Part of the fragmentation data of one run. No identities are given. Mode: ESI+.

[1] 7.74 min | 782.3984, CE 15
136.0622	100
631.3146	96
129.1049	89
758.1910	73
775.3925	72
666.9330	68
774.2151	66
136.0771	59
759.0465	57
764.4294	56
649.8406	53
240.1380	51
654.7798	50
780.4043	50
716.3206	49
782.3898	48
621.7863	46
705.3831	46

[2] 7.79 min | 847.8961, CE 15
847.8948	100
129.1024	25
844.9349	15
844.1896	14
757.0529	13
838.8943	11
774.8446	11
845.7606	10
226.1138	9
800.1038	9
276.1037	9
837.2471	8
752.6926	8
348.1660	8
840.9175	8
811.1391	8
824.4128	7
226.1219	7

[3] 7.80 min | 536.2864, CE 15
469.2628	100
102.0572	67
141.1021	67
502.8286	66
148.0014	61
129.1017	60
362.1898	59
338.1902	59
361.1185	57
223.9798	50
496.7502	50
126.0567	49
199.0244	49
241.9704	48
536.2811	48
404.1600	48
525.2772	48
139.0864	46

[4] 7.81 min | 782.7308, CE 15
348.0705	100
725.1342	77
745.0676	69
782.7194	64
299.1102	61
508.2958	60
684.0851	59
780.3932	59
779.8849	54
749.8418	52
747.5887	50
772.7504	47
638.2936	47
752.2169	46
614.5482	46
776.0527	46
577.2587	45
625.2943	44

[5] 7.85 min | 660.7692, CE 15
129.1035	100
314.1326	89
243.1011	70
243.0940	68
102.0553	51
456.2059	45
213.0858	39
385.1751	36
114.0567	28
226.1171	27
616.3144	27
654.6612	25
599.2314	24
631.7113	24
314.1405	23
637.3102	23
660.7670	22
632.5331	22

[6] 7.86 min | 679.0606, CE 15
129.1028	100
647.2463	31
536.7836	26
240.1341	25
675.0677	23
139.0897	22
415.1645	21
197.1262	21
661.3403	20
671.3286	20
629.9266	19
655.9441	19
226.1169	18
136.0746	18
675.1628	18
169.0944	18
313.1843	17
213.0862	17

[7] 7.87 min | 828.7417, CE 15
828.7498	100
826.0759	89
810.5786	69
744.7045	56
812.8578	49
745.6271	46
317.1454	44
129.1028	44
817.8002	42
714.9196	41
822.9000	40
811.3528	40
810.3645	40
787.3199	40
181.0608	39
721.5897	39
769.3866	38
771.5508	38

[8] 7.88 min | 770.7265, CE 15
770.7323	100
757.3873	29
767.7098	29
758.3655	27
129.1026	27
728.0143	23
442.7279	22
765.6683	22
766.3630	22
136.0750	22
676.3240	21
728.8261	21
729.6603	21
767.9003	21
769.0488	21
753.0088	20
628.7374	20
744.7096	19

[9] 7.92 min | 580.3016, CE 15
136.0765	100
580.3077	80
120.0805	73
129.1013	61
138.0474	48
575.8589	44
392.0531	43
443.8282	39
520.2412	39
521.4574	39
537.6130	37
475.7927	37
561.0654	37
468.8361	36
490.2109	35
524.8917	34
574.3271	34
539.0317	33

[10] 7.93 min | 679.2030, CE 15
129.1019	100
675.6999	77
669.6793	62
624.3286	52
633.9143	51
652.9365	50
638.9761	49
538.1788	46
599.6214	45
563.8334	44
667.3163	43
181.0982	43
655.5248	42
355.1588	41
213.0875	40
676.6848	40
615.2793	38
642.3077	38

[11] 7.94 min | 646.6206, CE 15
129.1025	100
473.1046	65
227.1033	58
191.0788	42
644.9007	42
295.1832	37
429.1818	35
207.1126	33
297.0763	32
588.7889	32
492.7770	31
591.9440	31
552.9210	30
142.1244	29
626.6769	29
583.8687	28
630.7993	28
532.2649	28

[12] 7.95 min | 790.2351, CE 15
790.2427	100
129.1000	33
779.8401	31
129.1042	29
777.3503	26
746.3011	25
692.9597	25
670.6832	24
675.3526	24
772.0731	24
782.3943	23
719.3227	22
783.2908	22
735.3193	22
195.1123	22
750.0097	21
596.7785	20
757.5851	20

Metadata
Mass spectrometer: Waters SYNAPT G2-S
